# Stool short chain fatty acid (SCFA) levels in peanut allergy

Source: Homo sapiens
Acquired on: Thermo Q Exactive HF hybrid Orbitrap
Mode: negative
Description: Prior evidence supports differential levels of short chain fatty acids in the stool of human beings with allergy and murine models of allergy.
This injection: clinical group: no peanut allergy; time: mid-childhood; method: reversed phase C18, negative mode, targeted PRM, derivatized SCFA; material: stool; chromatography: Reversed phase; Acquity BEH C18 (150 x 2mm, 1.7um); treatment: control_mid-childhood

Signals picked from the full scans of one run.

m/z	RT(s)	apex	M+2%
171.9405	380	5.2e3	-
174.9155	381	1.9e4	-
182.9213	381	1.9e4	-
365.8899	381	1.2e4	-
280.0079	381	6.1e3	-
277.9069	381	4.7e3	-
298.8879	381	4.6e3	-
193.0503	381	5.8e3	-
370.8874	381	1.5e4	-
224.8830	381	6.6e3	-
194.9664	381	5.7e3	-
261.8927	381	5.5e3	-
265.9282	381	5.1e3	-
189.8886	381	4.8e3	-
337.1161	382	1.5e4	-
196.9436	382	5.3e3	-
199.8992	382	1.3e4	-
334.0664	382	6.4e3	-
280.9386	382	5.8e3	-
380.9235	382	5.7e3	-
249.0305	382	5.4e3	-
411.8556	382	5.3e3	-
356.9247	382	5.3e3	-
289.8907	382	6.7e3	-
390.8927	382	5.4e3	-
197.0429	382	5.1e3	-
345.8648	382	4.7e3	-
181.0160	383	1.2e4	-
244.9399	383	8.5e3	-
308.0894	383	7.1e3	-
168.0021	383	6.6e3	-
207.9844	383	6.5e3	-
177.9517	383	5.9e3	-
369.9224	383	4.8e3	-
174.9967	383	2.4e4	-
192.9324	383	5.4e3	-
295.8823	383	5.1e3	-
294.9153	383	4.9e3	-
482.8127	383	4.9e3	-
168.9056	383	4.6e3	-
